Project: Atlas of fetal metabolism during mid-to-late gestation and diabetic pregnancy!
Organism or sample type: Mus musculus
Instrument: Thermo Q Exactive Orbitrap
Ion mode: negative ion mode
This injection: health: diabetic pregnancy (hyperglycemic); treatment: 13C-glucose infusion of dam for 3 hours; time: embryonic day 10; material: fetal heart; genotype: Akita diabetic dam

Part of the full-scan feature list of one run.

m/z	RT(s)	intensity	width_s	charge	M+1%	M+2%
94.991	825	1.5e5	35	-	-	-
241.993	825	1.2e5	21	1	9	-
180.988	825	6.7e4	25	-	-	-
152.925	825	4.0e4	282	-	-	-
182.955	832	7.2e4	45	-	-	-
182.897	832	4.7e4	91	-	-	-
258.003	832	1.7e4	28	-	-	-
120.019	832	1.5e4	14	-	-	-
182.941	832	1.3e4	42	-	-	-
118.941	836	1.1e5	28	-	-	-
218.970	836	7.5e4	21	-	-	-
268.009	836	2.0e4	28	-	-	-
471.960	836	1.8e4	25	-	-	-
267.014	836	1.6e4	21	-	-	-
402.813	836	1.3e4	28	-	-	-
206.008	836	1.1e4	14	-	-	-
174.980	836	1.1e4	14	-	-	-
298.828	836	1.1e4	21	-	-	-
260.873	839	1.8e5	28	-	-	-
282.855	839	6.5e4	25	-	-	-
358.849	839	4.3e4	28	-	-	-
380.831	839	2.6e4	31	-	-	-
280.859	839	2.1e4	28	-	-	-
254.005	839	1.9e4	17	-	-	-
240.895	839	1.8e4	25	-	-	-
300.853	839	1.7e4	25	-	-	-
322.847	839	1.6e4	25	-	-	-
342.864	839	1.5e4	21	-	-	-
162.029	839	1.3e4	14	-	-	-
138.931	839	1.3e4	21	-	-	-
146.919	839	1.2e4	28	-	-	-
276.846	839	1.1e4	21	-	-	-
206.019	839	1.0e4	24	-	-	-
115.002	842	2.0e5	32	1	4	-
94.991	842	1.8e5	17	-	-	-
186.987	842	7.0e4	17	-	-	-
183.027	842	6.5e4	28	-	-	-
182.895	842	4.2e4	21	-	-	-
185.026	842	2.2e4	94	-	-	-
182.927	846	1.1e4	42	-	-	-
237.090	849	2.0e4	486	-	-	-
182.955	853	7.0e4	89	-	-	-
252.998	853	6.0e4	32	-	-	-
96.958	853	3.2e4	35	-	-	-
184.989	853	2.2e4	70	-	-	-
244.975	853	1.4e4	24	-	-	-
358.837	856	2.2e4	49	-	-	-
106.942	856	1.6e4	97	-	-	-
94.991	860	2.0e5	18	-	-	-
158.924	860	1.8e5	28	-	-	-
340.838	860	1.3e5	28	-	-	-
226.993	860	8.8e4	21	-	-	-
183.003	860	8.1e4	21	-	-	-
438.815	860	3.7e4	28	-	-	-
178.914	860	2.8e4	28	-	-	-
320.861	860	1.7e4	28	-	-	-
529.943	860	1.5e4	21	-	-	-
186.903	860	1.4e4	28	-	-	-
224.970	860	1.3e4	14	-	-	-
416.833	860	1.2e4	48	-	-	-
360.825	860	1.1e4	49	-	-	-
362.821	864	5.2e4	28	-	-	-
96.958	864	2.9e4	14	-	-	-
182.979	864	2.0e4	28	-	-	-
460.798	864	1.7e4	24	-	-	-
380.818	864	1.6e4	45	-	-	-
551.926	864	1.6e4	28	-	-	-
384.802	864	1.4e4	24	-	-	-
356.803	864	1.1e4	31	-	-	-
182.993	870	3.1e4	14	-	-	-
182.987	874	5.9e4	21	-	-	-
242.977	877	9.2e4	20	-	-	-
136.948	877	4.0e4	251	-	-	-
105.934	877	2.3e4	292	-	-	-
120.019	877	1.5e4	20	-	-	-
96.959	881	2.6e4	113	-	-	-
184.937	881	2.0e4	162	-	-	-
231.999	881	1.9e4	17	-	-	-
272.882	881	1.3e4	89	-	-	-
249.998	884	1.6e4	65	-	-	-
258.955	887	1.2e4	14	-	-	-
398.823	891	1.1e5	24	-	-	-
182.956	891	6.7e4	55	-	-	-
260.891	891	2.1e4	255	-	-	-
420.805	891	1.9e4	24	-	-	-
198.907	891	1.7e4	20	-	-	-
220.898	891	1.3e4	217	-	-	-
256.907	891	1.1e4	200	-	-	-
209.892	894	2.6e4	24	-	-	-
196.928	894	1.7e4	238	-	-	-
286.012	897	4.6e4	261	-	-	-
184.933	897	2.4e4	37	-	-	-
210.987	897	2.3e4	17	-	-	-
183.101	897	1.0e4	302	-	-	-
94.991	901	2.6e5	41	-	-	-
182.930	901	3.7e4	55	-	-	-
182.998	901	2.2e4	44	-	-	-
330.038	901	1.4e4	258	-	-	-
254.874	901	1.0e4	252	-	-	-
192.918	904	4.7e4	262	-	-	-
216.914	904	1.2e4	251	-	-	-
268.070	908	2.8e4	237	-	-	-
258.004	908	2.7e4	28	-	-	-
140.960	908	1.9e4	21	-	-	-
176.941	911	4.9e4	259	-	-	-
184.989	911	2.2e4	28	-	-	-
258.999	911	1.4e4	41	-	-	-
166.076	911	1.1e4	199	-	-	-
215.046	914	1.7e4	262	-	-	-
167.943	914	1.6e4	272	-	-	-
182.944	918	1.9e4	41	-	-	-
214.932	918	1.1e4	223	-	-	-
94.991	921	2.9e5	21	-	-	-
170.995	921	7.1e4	261	-	-	-
182.979	921	2.1e4	41	-	-	-
317.872	921	1.1e4	21	-	-	-
175.932	925	1.0e5	21	-	-	-
197.913	925	3.0e4	21	-	-	-
237.906	925	1.4e4	21	-	-	-
478.789	925	1.4e4	31	-	-	-
184.986	928	2.2e4	17	-	-	-
121.043	932	1.1e4	45	-	-	-
183.028	935	5.0e4	41	-	-	-
242.913	935	1.3e4	248	-	-	-
74.992	939	4.4e4	299	-	-	-
307.994	939	2.4e4	244	-	-	-
148.960	939	1.9e4	206	-	-	-
182.982	939	1.1e4	20	-	-	-
182.955	945	6.2e4	55	-	-	-
258.891	949	2.7e4	248	-	-	-
139.005	949	1.6e4	336	-	-	-
236.920	949	1.1e4	199	-	-	-
182.935	952	7.6e4	120	-	-	-
184.931	952	2.5e4	89	-	-	-
172.957	956	6.7e4	188	-	-	-
174.916	956	1.7e4	251	-	-	-
377.141	956	1.4e4	230	-	-	-
166.029	956	1.2e4	262	-	-	-
167.056	959	7.0e4	648	1	12	-
182.971	959	6.2e4	333	-	-	-
234.925	959	2.5e4	227	-	-	-
196.940	959	2.0e4	199	-	-	-
123.945	963	1.9e4	31	-	-	-
330.912	963	1.5e4	209	-	-	-
132.983	963	1.2e4	227	-	-	-
94.991	966	3.7e5	55	-	-	-
182.998	969	2.4e4	14	-	-	-
184.933	969	2.3e4	20	-	-	-
121.043	973	1.1e4	120	-	-	-
274.994	976	1.6e4	34	-	-	-
354.877	980	1.8e4	134	-	-	-
356.866	980	1.5e4	154	-	-	-
256.889	980	1.3e4	199	-	-	-
284.048	980	1.2e4	220	-	-	-
254.918	983	7.8e4	157	-	-	-
240.021	983	1.1e4	258	-	-	-
328.924	987	4.2e4	167	-	-	-
266.037	987	1.1e4	220	-	-	-
156.942	990	1.4e5	248	-	-	-
305.993	990	1.9e4	188	-	-	-
332.895	990	1.1e4	106	-	-	-
184.937	993	1.9e4	58	-	-	-
252.943	993	1.3e4	164	-	-	-
172.916	993	1.1e4	202	-	-	-
116.958	997	3.9e4	450	-	-	-
134.960	997	3.5e4	319	-	-	-
183.030	997	3.5e4	48	-	-	-
212.949	997	1.0e4	178	-	-	-
206.045	1000	1.1e5	265	-	-	-
232.948	1000	1.1e4	137	-	-	-
182.930	1004	3.7e4	55	-	-	-
156.947	1004	3.5e4	216	-	-	-
314.885	1004	2.4e4	167	-	-	-
96.958	1004	2.0e4	41	-	-	-
274.918	1004	1.7e4	202	-	-	-
158.974	1004	1.6e4	248	-	-	-
406.901	1004	1.1e4	123	-	-	-
255.918	1004	1.0e4	144	-	-	-
94.991	1007	3.9e5	45	-	-	-
207.987	1007	6.6e4	20	-	-	-
172.969	1010	1.4e5	185	-	-	-
141.965	1010	1.2e4	209	-	-	-
154.958	1014	3.5e4	175	-	-	-
154.971	1014	2.4e4	141	-	-	-
152.982	1014	1.9e4	164	-	-	-
296.900	1014	1.5e4	137	-	-	-
251.946	1014	1.2e4	181	-	-	-
190.917	1014	1.1e4	238	-	-	-
250.947	1017	1.1e5	178	-	-	-
250.036	1017	9.0e4	262	-	-	-
182.956	1017	8.0e4	41	-	-	-
182.897	1017	4.5e4	24	-	-	-
288.069	1017	2.3e4	161	-	-	-
184.953	1017	1.9e4	44	-	-	-
184.893	1017	1.5e4	65	-	-	-
192.974	1017	1.5e4	130	-	-	-
354.041	1017	1.4e4	116	-	-	-
166.077	1017	1.3e4	116	-	-	-
140.964	1021	9.1e4	251	-	-	-
90.970	1024	1.6e5	430	-	-	-
